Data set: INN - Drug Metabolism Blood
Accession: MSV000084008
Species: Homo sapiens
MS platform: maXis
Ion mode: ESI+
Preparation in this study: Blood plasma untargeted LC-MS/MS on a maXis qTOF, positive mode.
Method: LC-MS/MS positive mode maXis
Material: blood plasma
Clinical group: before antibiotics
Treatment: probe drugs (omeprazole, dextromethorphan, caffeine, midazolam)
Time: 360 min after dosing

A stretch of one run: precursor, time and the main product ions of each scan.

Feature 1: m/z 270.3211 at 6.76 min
[132.995,93]; [186.223,64]; [190.004,78]; [270.319,999]

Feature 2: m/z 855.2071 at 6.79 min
[140.070,72]; [168.058,67]; [224.068,74]; [242.848,74]; [282.052,74]; [355.068,171]; [356.072,204]; [357.065,258]; [359.040,90]; [361.033,72]; [371.105,130]; [400.738,94]; [431.088,110]; [432.090,76]; [445.127,110]; [446.125,168]; [447.138,79]; [452.320,83]; [486.711,88]; [493.104,159]; [499.387,70]; [504.068,76]; [505.105,117]; [520.450,83]; [526.724,76]; [554.822,74]; [563.401,72]; [650.718,76]; [685.392,79]; [688.154,70]; [752.892,74]; [760.213,112]; [768.757,83]; [851.296,94]; [852.276,70]; [855.209,999]

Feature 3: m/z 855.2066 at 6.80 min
[216.927,145]; [225.042,67]; [267.006,118]; [269.011,96]; [285.008,96]; [297.089,239]; [303.054,67]; [342.020,100]; [343.007,65]; [355.070,204]; [356.075,125]; [357.072,155]; [358.068,210]; [359.029,180]; [361.024,153]; [362.029,72]; [371.101,492]; [372.099,339]; [373.099,74]; [416.776,74]; [429.084,120]; [430.082,172]; [431.081,76]; [431.112,67]; [445.106,88]; [447.121,364]; [450.103,106]; [488.753,67]; [516.864,67]; [610.663,72]; [619.287,76]; [651.747,69]; [730.353,69]; [817.211,71]; [853.247,94]; [855.209,999]

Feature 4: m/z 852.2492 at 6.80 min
[208.027,93]; [221.088,148]; [239.099,188]; [241.062,84]; [267.001,168]; [274.175,111]; [285.010,195]; [287.015,127]; [297.075,114]; [299.059,236]; [301.061,159]; [341.014,318]; [342.012,148]; [355.072,969]; [355.183,79]; [356.073,409]; [357.060,284]; [359.025,141]; [371.107,999]; [372.109,234]; [373.093,127]; [374.080,157]; [375.330,86]; [429.079,118]; [445.114,127]; [446.118,177]; [460.903,79]; [519.186,84]; [519.444,89]; [520.134,141]; [562.374,79]; [577.154,93]; [578.148,109]; [625.756,98]; [652.935,102]; [770.513,84]

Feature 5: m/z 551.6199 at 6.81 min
[80.946,151]; [104.025,156]; [124.050,172]; [142.941,999]; [147.115,161]; [158.966,151]; [177.165,151]; [197.131,203]; [208.873,156]; [216.918,135]; [240.832,140]; [242.846,166]; [244.213,135]; [253.192,250]; [269.161,166]; [281.296,130]; [284.217,213]; [288.948,156]; [296.292,166]; [298.332,187]; [298.354,359]; [302.932,187]; [316.852,192]; [336.185,192]; [367.263,161]; [384.838,317]; [446.729,187]; [472.362,234]; [501.468,192]; [504.186,172]; [511.290,338]; [512.288,182]; [517.460,192]; [530.421,172]; [532.935,245]; [549.640,161]

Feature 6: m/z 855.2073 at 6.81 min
[158.943,72]; [190.903,120]; [200.955,85]; [267.994,81]; [280.800,85]; [286.005,75]; [297.080,88]; [299.069,77]; [353.259,81]; [355.076,147]; [355.117,88]; [356.076,103]; [357.074,116]; [360.938,77]; [361.023,136]; [371.102,175]; [372.103,112]; [373.060,79]; [373.105,75]; [377.800,77]; [381.927,79]; [431.085,103]; [442.867,81]; [445.125,158]; [446.142,96]; [447.122,199]; [504.111,83]; [517.113,81]; [520.278,85]; [580.130,81]; [648.564,116]; [683.765,75]; [819.500,114]; [839.624,96]; [851.807,75]; [855.206,999]

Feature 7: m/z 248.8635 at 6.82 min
[80.948,311]; [124.087,999]; [125.092,128]; [148.092,55]; [149.090,97]; [158.984,49]; [165.111,31]; [242.879,41]; [247.177,51]

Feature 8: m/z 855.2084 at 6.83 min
[142.944,161]; [182.978,135]; [216.929,120]; [221.086,146]; [232.957,139]; [284.824,143]; [294.945,128]; [297.074,120]; [326.977,131]; [342.778,150]; [347.980,161]; [352.796,124]; [355.067,124]; [361.028,124]; [369.798,176]; [371.110,473]; [372.107,225]; [373.091,207]; [409.149,146]; [412.769,135]; [430.093,124]; [441.005,161]; [445.119,131]; [445.725,143]; [452.982,146]; [460.698,135]; [462.839,128]; [520.948,124]; [524.942,124]; [564.886,165]; [642.093,131]; [685.365,161]; [724.984,131]; [796.568,124]; [851.700,135]; [855.214,999]

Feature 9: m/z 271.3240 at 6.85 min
[90.972,709]; [158.155,838]; [186.225,870]; [204.995,999]; [230.222,967]

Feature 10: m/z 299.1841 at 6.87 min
[93.011,704]; [99.092,681]; [125.978,931]; [184.901,999]; [186.221,727]; [191.956,363]; [242.917,999]; [258.029,636]; [259.866,886]

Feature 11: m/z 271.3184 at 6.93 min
[148.089,205]; [184.091,261]; [205.997,308]; [251.194,439]; [254.206,308]; [254.249,355]; [271.321,999]

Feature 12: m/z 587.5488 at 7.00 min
[80.948,332]; [125.880,63]; [158.962,65]; [166.925,71]; [184.892,65]; [190.903,114]; [195.968,87]; [196.995,84]; [198.862,87]; [236.996,79]; [238.260,71]; [243.943,93]; [245.043,44]; [250.862,191]; [254.830,57]; [282.959,63]; [288.083,90]; [299.151,95]; [323.110,90]; [343.793,71]; [353.057,54]; [359.746,63]; [370.878,79]; [416.768,90]; [417.218,79]; [432.820,63]; [437.232,90]; [463.782,49]; [493.775,54]; [519.591,49]; [564.992,46]; [567.343,52]; [584.472,79]; [585.341,122]; [585.450,109]; [587.550,999]

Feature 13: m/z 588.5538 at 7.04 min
[80.947,569]; [82.946,999]; [107.965,654]; [120.987,500]; [135.005,431]; [155.967,723]; [174.016,534]; [196.868,792]; [196.974,517]; [207.958,586]; [216.920,792]; [232.893,551]; [237.113,431]; [254.819,586]; [254.958,362]; [256.208,620]; [269.178,379]; [285.932,551]; [289.132,482]; [307.011,603]; [313.935,569]; [326.784,758]; [354.880,396]; [404.955,758]; [418.158,413]; [423.149,723]; [423.234,396]; [432.766,482]; [452.892,362]; [477.062,465]; [497.733,465]; [508.495,654]; [556.446,345]; [580.210,379]; [586.437,413]; [586.496,517]

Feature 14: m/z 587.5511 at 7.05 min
[82.943,55]; [90.976,243]; [175.032,52]; [178.978,69]; [189.053,59]; [198.867,55]; [206.897,52]; [207.963,95]; [242.852,76]; [245.072,71]; [248.868,114]; [252.834,74]; [262.254,95]; [266.845,62]; [272.963,88]; [286.835,50]; [294.937,50]; [297.830,81]; [299.147,152]; [312.839,105]; [327.227,62]; [342.783,117]; [363.782,90]; [386.734,62]; [392.785,62]; [416.764,59]; [417.133,97]; [418.853,71]; [420.806,138]; [438.193,95]; [468.892,62]; [519.753,71]; [520.257,71]; [555.471,78]; [585.529,57]; [587.543,999]

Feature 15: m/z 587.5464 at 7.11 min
[80.951,207]; [82.946,77]; [131.936,68]; [135.003,100]; [168.932,61]; [190.907,50]; [206.891,75]; [216.923,152]; [227.986,45]; [250.914,75]; [252.976,52]; [254.817,50]; [257.951,45]; [290.914,98]; [294.844,70]; [297.850,161]; [299.148,59]; [302.003,57]; [312.171,84]; [325.898,93]; [327.667,61]; [327.903,79]; [329.135,50]; [338.338,45]; [346.782,59]; [350.885,61]; [353.107,77]; [358.943,75]; [371.027,45]; [380.730,75]; [416.707,73]; [418.218,68]; [477.143,70]; [539.189,59]; [585.360,59]; [587.554,999]

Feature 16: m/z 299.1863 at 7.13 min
[82.947,81]; [90.981,138]; [107.966,78]; [240.235,76]; [241.049,74]; [253.188,83]; [257.267,81]; [299.182,999]

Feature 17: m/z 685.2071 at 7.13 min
[101.878,246]; [117.965,253]; [135.014,279]; [190.905,318]; [208.891,221]; [221.090,279]; [225.044,221]; [233.920,396]; [239.096,461]; [245.856,246]; [264.848,298]; [274.885,253]; [280.900,259]; [281.050,227]; [302.834,208]; [322.041,240]; [342.772,532]; [346.787,253]; [347.116,227]; [349.801,214]; [355.074,272]; [356.075,259]; [362.949,292]; [365.853,298]; [368.768,240]; [382.922,221]; [387.207,234]; [396.930,259]; [429.093,999]; [430.082,370]; [431.083,415]; [558.609,214]; [627.394,272]; [643.524,214]; [682.630,246]; [685.207,714]

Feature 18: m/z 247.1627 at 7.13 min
[80.950,29]; [124.063,22]; [124.088,999]; [125.092,148]; [149.092,48]; [165.116,29]; [176.988,37]; [206.143,70]; [241.885,51]; [247.166,192]

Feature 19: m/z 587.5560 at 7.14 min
[80.947,232]; [82.945,222]; [90.979,135]; [190.899,116]; [191.030,100]; [200.951,135]; [201.061,119]; [203.069,56]; [216.936,282]; [218.926,56]; [253.927,81]; [254.828,78]; [256.819,63]; [284.808,85]; [292.956,78]; [314.918,75]; [323.977,85]; [343.213,100]; [347.777,103]; [349.142,56]; [360.991,72]; [372.886,81]; [386.278,88]; [391.015,56]; [392.871,60]; [406.313,110]; [416.764,81]; [420.789,69]; [429.122,81]; [474.010,81]; [487.036,144]; [520.276,116]; [547.979,81]; [585.269,56]; [585.446,94]; [587.548,999]

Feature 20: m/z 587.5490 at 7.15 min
[80.948,91]; [90.978,118]; [154.045,94]; [158.987,69]; [163.005,61]; [177.111,121]; [183.044,94]; [184.891,88]; [190.905,69]; [206.048,118]; [216.920,96]; [218.919,91]; [226.953,83]; [265.267,107]; [275.984,110]; [284.813,88]; [292.163,55]; [299.049,85]; [299.138,118]; [307.019,121]; [325.221,77]; [339.117,99]; [342.777,61]; [357.924,80]; [381.018,88]; [421.840,63]; [501.036,63]; [512.316,80]; [531.382,74]; [539.081,80]; [541.909,83]; [544.997,55]; [558.028,69]; [584.187,105]; [585.441,160]; [587.553,999]

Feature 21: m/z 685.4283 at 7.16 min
[81.027,62]; [125.020,58]; [149.042,58]; [175.041,39]; [184.889,80]; [202.959,47]; [206.888,46]; [208.893,62]; [216.922,117]; [218.927,43]; [219.043,51]; [243.939,41]; [288.830,47]; [294.939,58]; [295.105,68]; [304.976,50]; [326.818,43]; [341.019,78]; [349.270,45]; [352.800,66]; [355.066,62]; [356.928,47]; [359.032,120]; [400.995,59]; [428.362,47]; [429.086,80]; [429.122,53]; [430.097,107]; [465.754,43]; [494.931,49]; [515.003,58]; [628.495,55]; [642.999,59]; [653.147,43]; [683.431,65]; [685.434,999]

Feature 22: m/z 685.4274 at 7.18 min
[106.966,37]; [142.940,40]; [147.004,47]; [158.965,72]; [182.870,40]; [189.012,45]; [195.976,40]; [202.057,39]; [213.988,37]; [216.919,89]; [218.920,70]; [226.967,96]; [231.960,42]; [282.894,37]; [298.781,48]; [340.989,48]; [352.898,67]; [357.076,45]; [358.741,52]; [359.025,66]; [373.078,65]; [397.839,59]; [403.870,42]; [429.090,170]; [430.078,57]; [431.096,55]; [489.064,49]; [496.266,42]; [514.001,45]; [523.291,61]; [547.677,37]; [569.379,43]; [638.850,41]; [672.117,47]; [682.406,41]; [685.436,999]

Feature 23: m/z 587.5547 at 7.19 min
[80.948,144]; [158.906,32]; [161.013,45]; [190.901,34]; [191.031,46]; [205.011,36]; [208.890,82]; [216.924,70]; [223.094,34]; [226.945,61]; [244.848,34]; [250.862,37]; [250.895,40]; [253.922,44]; [254.830,32]; [277.135,50]; [284.085,40]; [284.813,46]; [286.836,46]; [301.181,42]; [316.865,37]; [336.932,40]; [338.925,48]; [358.866,38]; [359.193,41]; [372.805,61]; [449.886,52]; [451.795,42]; [458.298,45]; [498.914,33]; [507.201,52]; [518.098,36]; [519.267,33]; [543.830,42]; [585.471,52]; [587.550,999]

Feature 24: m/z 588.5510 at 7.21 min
[80.952,141]; [82.945,286]; [90.976,188]; [158.962,104]; [164.901,131]; [185.990,77]; [190.904,91]; [203.917,175]; [218.923,77]; [219.961,84]; [226.952,101]; [245.149,114]; [248.865,81]; [250.857,84]; [252.987,114]; [256.823,121]; [259.823,124]; [261.080,104]; [268.883,77]; [274.029,98]; [286.911,84]; [300.143,114]; [301.130,77]; [301.902,87]; [304.974,114]; [322.992,151]; [353.792,104]; [398.828,81]; [422.731,98]; [423.203,81]; [519.252,101]; [530.324,84]; [573.405,84]; [585.425,77]; [586.035,87]; [588.554,999]

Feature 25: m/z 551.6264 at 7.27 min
[80.948,74]; [90.977,96]; [206.985,68]; [213.984,59]; [226.956,63]; [227.956,63]; [242.935,57]; [252.877,42]; [258.921,68]; [261.836,57]; [282.889,85]; [298.350,173]; [299.352,50]; [302.947,74]; [307.011,66]; [317.843,74]; [323.154,63]; [327.850,57]; [342.772,85]; [353.261,50]; [372.896,57]; [374.311,63]; [384.776,140]; [386.879,72]; [438.203,55]; [464.823,74]; [482.680,59]; [489.278,81]; [489.953,57]; [493.530,50]; [513.037,48]; [548.321,79]; [548.506,48]; [549.374,39]; [549.744,46]; [551.630,999]

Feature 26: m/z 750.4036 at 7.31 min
[80.937,75]; [160.119,75]; [161.940,77]; [211.091,67]; [247.203,77]; [255.982,92]; [264.855,67]; [269.232,77]; [274.103,85]; [302.799,67]; [307.176,72]; [310.847,102]; [316.914,72]; [317.214,92]; [352.811,75]; [362.286,122]; [379.968,70]; [390.287,105]; [418.742,75]; [449.165,75]; [488.937,80]; [531.121,105]; [550.876,67]; [583.980,82]; [591.708,80]; [616.886,82]; [659.188,102]; [705.485,164]; [709.379,999]; [710.392,715]; [711.384,568]; [711.560,75]; [712.383,179]; [747.537,75]; [748.523,242]; [750.413,105]

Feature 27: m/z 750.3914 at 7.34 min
[148.926,85]; [208.895,104]; [221.039,91]; [240.873,66]; [251.087,81]; [255.055,79]; [256.823,77]; [259.877,106]; [260.844,81]; [278.731,66]; [280.893,79]; [329.159,77]; [358.145,68]; [392.310,77]; [397.268,73]; [414.850,77]; [472.133,64]; [487.185,83]; [587.553,68]; [611.541,68]; [613.866,64]; [693.346,274]; [694.352,95]; [695.346,85]; [696.383,83]; [705.730,77]; [709.031,68]; [709.377,999]; [710.396,475]; [711.380,755]; [712.385,300]; [746.533,64]; [748.510,187]; [748.556,66]; [748.598,70]; [748.809,68]

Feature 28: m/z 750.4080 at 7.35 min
[120.969,63]; [187.994,61]; [219.098,84]; [226.952,50]; [255.112,52]; [303.990,52]; [316.057,63]; [325.145,56]; [331.188,50]; [334.076,61]; [343.780,56]; [364.258,53]; [412.857,86]; [414.971,55]; [441.303,91]; [460.959,52]; [471.158,105]; [487.201,63]; [529.021,63]; [538.810,58]; [585.749,61]; [651.009,58]; [653.335,69]; [655.316,105]; [693.347,278]; [693.408,59]; [694.342,61]; [695.340,77]; [696.342,72]; [709.297,59]; [709.381,999]; [710.386,295]; [711.388,581]; [712.385,222]; [713.380,145]; [748.514,116]

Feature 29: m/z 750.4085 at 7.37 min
[80.947,99]; [164.920,77]; [167.087,57]; [184.985,80]; [206.897,54]; [219.093,66]; [224.943,51]; [267.906,51]; [317.041,54]; [329.245,80]; [331.147,49]; [352.803,59]; [362.884,82]; [366.909,66]; [367.099,60]; [391.276,63]; [439.219,54]; [446.164,49]; [471.150,63]; [487.182,72]; [505.197,62]; [518.895,57]; [569.470,60]; [612.580,52]; [638.290,59]; [654.337,51]; [693.348,307]; [694.347,159]; [695.346,131]; [696.365,71]; [709.238,68]; [709.384,999]; [710.384,512]; [711.386,637]; [712.381,341]; [747.027,57]

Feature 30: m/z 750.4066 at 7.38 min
[184.893,42]; [191.150,37]; [219.093,43]; [226.943,30]; [226.965,33]; [235.064,33]; [237.108,30]; [238.952,31]; [270.098,32]; [271.070,33]; [299.099,31]; [306.893,31]; [309.016,44]; [315.054,36]; [317.059,36]; [364.251,40]; [373.849,35]; [392.280,51]; [410.231,41]; [416.775,35]; [448.149,33]; [471.151,45]; [473.154,59]; [489.211,38]; [595.733,33]; [624.271,31]; [662.290,35]; [691.761,31]; [693.338,81]; [695.346,70]; [706.200,31]; [709.384,999]; [710.383,282]; [711.381,601]; [712.381,129]; [748.529,32]

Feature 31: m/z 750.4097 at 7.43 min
[175.147,21]; [195.020,23]; [203.193,34]; [216.927,25]; [219.092,31]; [249.160,21]; [253.064,41]; [262.945,26]; [284.818,22]; [299.025,26]; [331.217,21]; [343.011,22]; [364.261,44]; [387.215,21]; [408.841,25]; [427.857,23]; [447.903,21]; [456.839,20]; [487.171,20]; [622.516,21]; [653.331,32]; [693.344,73]; [694.352,32]; [695.345,79]; [696.349,37]; [709.156,27]; [709.381,999]; [710.378,398]; [711.377,352]; [712.310,28]; [712.380,139]; [713.392,30]; [747.518,27]; [748.526,21]; [748.577,27]; [750.417,23]

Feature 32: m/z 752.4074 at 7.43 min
[80.947,64]; [135.125,39]; [164.010,45]; [184.076,37]; [213.012,40]; [214.954,42]; [216.925,104]; [219.094,122]; [252.880,42]; [284.994,40]; [293.947,38]; [334.078,46]; [387.205,42]; [389.214,37]; [471.140,39]; [477.922,42]; [481.235,37]; [486.289,38]; [487.180,128]; [489.160,64]; [505.188,48]; [555.229,44]; [569.149,39]; [587.539,41]; [654.319,94]; [692.082,47]; [693.347,247]; [694.354,97]; [695.343,147]; [709.312,72]; [709.381,999]; [710.392,408]; [711.376,650]; [712.397,331]; [713.412,79]; [713.719,48]

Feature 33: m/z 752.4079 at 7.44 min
[86.096,45]; [107.087,41]; [148.118,43]; [176.998,43]; [184.884,43]; [216.923,77]; [219.095,79]; [301.023,42]; [388.223,50]; [412.863,50]; [420.896,52]; [431.118,41]; [446.308,48]; [468.812,45]; [503.224,61]; [521.224,42]; [524.833,41]; [554.069,42]; [569.402,43]; [573.280,66]; [582.975,67]; [587.550,53]; [693.347,215]; [694.354,81]; [695.348,150]; [696.338,67]; [697.339,50]; [709.314,51]; [709.382,999]; [710.304,50]; [710.383,530]; [711.385,583]; [712.381,429]; [713.387,51]; [748.519,46]; [749.393,46]

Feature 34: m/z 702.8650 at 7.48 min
[140.930,97]; [143.118,102]; [158.967,314]; [180.044,64]; [184.073,69]; [200.948,79]; [216.916,84]; [221.151,69]; [226.876,74]; [226.953,999]; [231.034,100]; [233.916,77]; [294.935,77]; [337.287,189]; [338.277,181]; [362.934,118]; [363.816,82]; [364.930,77]; [365.269,87]; [387.835,77]; [389.953,66]; [389.974,87]; [427.866,79]; [430.915,524]; [461.291,79]; [489.288,97]; [498.898,179]; [566.886,146]; [567.810,79]; [585.472,66]; [635.859,77]; [660.478,64]; [675.485,74]; [678.479,89]; [700.050,92]; [701.266,74]

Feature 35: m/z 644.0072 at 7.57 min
[181.010,81]; [189.083,66]; [232.923,76]; [292.306,76]; [398.854,89]; [407.177,43]; [421.513,81]; [453.736,41]; [521.175,104]; [558.899,53]; [565.239,94]; [583.732,84]; [644.008,999]

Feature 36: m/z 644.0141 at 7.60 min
[131.930,84]; [142.927,84]; [161.967,111]; [199.870,87]; [211.041,87]; [216.137,135]; [248.901,81]; [339.836,114]; [355.677,103]; [375.753,60]; [442.880,95]; [453.745,76]; [511.539,70]; [525.219,81]; [542.688,65]; [543.471,70]; [553.743,103]; [554.585,51]; [587.618,87]; [644.009,999]

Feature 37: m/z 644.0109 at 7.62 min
[120.080,52]; [160.964,97]; [172.866,90]; [204.011,90]; [236.887,78]; [239.022,64]; [304.726,78]; [328.854,40]; [354.992,66]; [355.674,73]; [363.821,71]; [394.739,66]; [394.819,71]; [414.766,57]; [439.830,68]; [509.191,83]; [511.621,64]; [533.694,42]; [537.732,80]; [553.733,54]; [561.744,85]; [607.578,57]; [638.831,90]; [644.015,999]
